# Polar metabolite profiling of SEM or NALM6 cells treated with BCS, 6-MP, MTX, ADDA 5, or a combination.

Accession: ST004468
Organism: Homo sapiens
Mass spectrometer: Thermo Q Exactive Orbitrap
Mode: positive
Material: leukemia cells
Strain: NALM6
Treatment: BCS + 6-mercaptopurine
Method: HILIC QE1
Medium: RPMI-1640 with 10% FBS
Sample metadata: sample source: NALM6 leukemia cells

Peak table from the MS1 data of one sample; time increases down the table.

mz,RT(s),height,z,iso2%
360.032,790,3.4e5,1,-
366.040,790,2.1e5,-,-
276.071,790,1.1e5,-,-
212.055,790,7.2e4,-,-
258.060,790,6.2e4,-,-
382.014,790,3.1e4,-,-
304.066,792,3.1e5,1,-
367.134,792,1.6e5,-,-
665.128,792,1.3e5,1,-
102.128,792,1.2e5,-,-
104.107,792,1.0e5,-,-
286.055,792,9.0e4,-,-
124.082,792,8.1e4,-,-
388.022,792,7.3e4,-,-
714.891,792,6.9e4,-,-
255.097,792,6.3e4,-,-
471.269,792,3.1e4,-,-
89.071,792,2.9e4,-,-
194.044,795,1.1e5,-,-
137.103,797,5.9e5,-,-
125.084,797,1.3e5,-,-
246.181,797,1.1e5,-,-
84.081,797,4.7e4,-,-
191.076,797,4.4e4,-,-
72.068,797,4.0e4,-,-
403.047,797,3.8e4,-,-
136.100,797,2.8e4,-,-
147.076,798,5.2e5,-,-
130.086,798,2.8e5,-,-
154.123,798,6.6e4,-,-
200.128,798,2.6e4,-,-
199.091,802,5.0e4,-,-
734.981,803,5.4e4,-,-
125.090,808,8.8e5,-,-
119.085,808,8.4e4,-,-
125.084,810,1.5e5,-,-
199.015,812,2.7e4,-,-
119.085,813,9.7e4,-,-
98.071,820,9.6e5,-,-
99.079,820,6.9e5,-,-
100.063,820,4.0e5,-,-
102.055,820,2.5e5,-,-
85.039,820,1.9e5,-,-
114.066,820,1.4e5,-,-
124.093,820,1.0e5,-,-
74.060,820,9.4e4,-,-
76.039,820,8.9e4,-,-
124.050,820,6.3e4,-,-
81.045,820,5.9e4,-,-
111.066,820,5.2e4,-,-
129.138,820,4.8e4,-,-
149.082,820,4.7e4,-,-
557.993,820,4.3e4,-,-
124.078,820,4.2e4,-,-
371.021,820,4.1e4,-,-
124.076,820,4.0e4,-,-
124.096,820,3.9e4,-,-
366.066,820,3.8e4,-,-
126.093,820,3.7e4,-,-
113.963,822,4.0e4,-,-
70.065,822,3.4e4,-,-
117.113,826,2.6e4,-,-
100.063,828,3.8e5,-,-
175.056,828,3.6e4,-,-
204.106,830,4.6e4,-,-
132.102,830,3.5e4,-,-
89.071,830,3.1e4,-,-
137.082,830,2.9e4,-,-
185.118,831,3.7e4,-,-
99.079,835,8.7e5,1,-
139.123,835,6.5e5,-,-
197.100,835,6.0e5,1,-
158.092,835,5.4e5,1,-
203.102,835,5.2e5,-,-
176.116,835,5.0e5,1,-
125.084,835,4.0e5,1,-
184.124,835,3.2e5,-,-
116.070,835,2.7e5,-,-
114.066,835,2.0e5,-,-
130.097,835,1.9e5,-,-
154.990,835,1.8e5,-,-
207.109,835,1.8e5,-,-
119.085,835,1.7e5,-,-
112.112,835,1.3e5,-,-
124.080,835,1.2e5,-,-
138.105,835,1.0e5,-,-
167.103,835,8.5e4,-,-
179.090,835,7.5e4,-,-
70.065,835,7.4e4,-,-
428.036,835,6.1e4,-,-
157.108,835,6.0e4,-,-
124.095,835,5.8e4,-,-
266.113,835,5.7e4,-,-
213.074,835,4.9e4,-,-
828.254,835,4.4e4,-,-
227.102,835,4.2e4,-,-
462.361,835,3.9e4,-,-
425.930,835,3.9e4,-,-
260.185,835,3.3e4,-,-
273.167,835,3.2e4,-,-
137.034,835,3.0e4,-,-
171.087,835,3.0e4,-,-
409.071,835,2.9e4,-,-
343.147,835,2.9e4,-,-
219.082,836,2.7e5,-,-
175.111,836,2.4e5,-,-
175.125,836,1.2e5,-,-
129.138,836,1.1e5,-,-
185.118,836,6.3e4,-,-
229.091,836,5.6e4,-,-
235.056,836,5.4e4,-,-
114.102,836,4.7e4,-,-
122.084,836,4.3e4,-,-
174.087,836,4.1e4,-,-
191.113,836,3.3e4,-,-
445.176,836,3.0e4,-,-
204.076,836,2.7e4,-,-
112.087,838,3.2e4,-,-
100.063,840,4.2e5,-,-
226.159,840,3.0e4,-,-
125.107,840,2.9e4,-,-
125.084,841,2.5e5,-,-
72.068,841,1.3e5,-,-
88.021,841,2.6e4,-,-
187.131,843,3.0e4,-,-
124.082,845,2.3e5,-,-
85.039,845,1.8e5,-,-
184.129,845,1.1e5,-,-
167.103,845,6.0e4,-,-
507.260,845,3.0e4,-,-
111.091,846,4.3e5,-,-
244.129,846,1.6e5,-,-
175.129,846,9.4e4,-,-
70.065,846,8.2e4,-,-
202.071,846,8.2e4,-,-
449.336,846,7.6e4,-,-
175.106,846,6.5e4,-,-
175.058,846,6.0e4,-,-
89.107,846,5.8e4,-,-
192.076,846,5.5e4,-,-
253.096,846,5.2e4,-,-
367.093,846,5.1e4,-,-
178.159,846,4.6e4,-,-
362.157,846,4.6e4,-,-
206.092,846,4.5e4,-,-
88.112,846,4.3e4,-,-
164.143,846,3.8e4,-,-
141.051,846,3.6e4,-,-
230.066,846,3.3e4,-,-
286.097,846,3.2e4,-,-
254.120,846,3.2e4,-,-
158.081,846,3.0e4,-,-
123.091,846,2.8e4,-,-
117.113,846,2.7e4,-,-
201.123,846,2.7e4,-,-
197.001,846,2.6e4,-,-
196.133,846,2.6e4,-,-
124.123,848,8.4e4,-,-
166.108,848,3.2e4,-,-
193.143,848,2.9e4,-,-
125.084,849,4.1e5,-,-
155.092,849,1.0e5,-,-
178.108,853,4.8e4,-,-
124.083,854,2.0e5,-,-
196.119,854,9.7e4,-,-
124.124,854,8.4e4,-,-
126.066,854,5.7e4,-,-
111.066,854,5.3e4,-,-
182.045,854,3.7e4,-,-
162.066,854,3.3e4,-,-
118.050,854,2.9e4,-,-
347.953,854,2.8e4,-,-
182.009,856,3.3e4,-,-
227.183,856,2.9e4,-,-
322.992,856,2.6e4,-,-
76.039,858,1.7e5,-,-
85.076,859,3.9e4,-,-
171.993,859,3.8e4,-,-
184.006,859,2.9e4,-,-
103.086,859,2.7e4,-,-
124.091,863,2.6e5,-,-
137.082,863,3.7e4,-,-
179.093,864,7.9e4,-,-
138.066,864,7.0e4,-,-
125.084,866,2.7e5,-,-
99.079,868,6.5e5,-,-
153.077,868,1.0e5,-,-
166.086,868,5.0e4,-,-
174.998,868,4.3e4,-,-
203.102,869,3.2e5,-,-
188.175,869,1.8e5,-,-
112.112,869,1.5e5,-,-
143.081,869,1.3e5,-,-
386.162,869,1.2e5,-,-
428.384,869,7.7e4,-,-
410.373,869,7.4e4,-,-
412.389,869,7.2e4,-,-
118.079,869,7.0e4,-,-
722.509,869,5.6e4,-,-
152.056,869,5.6e4,-,-
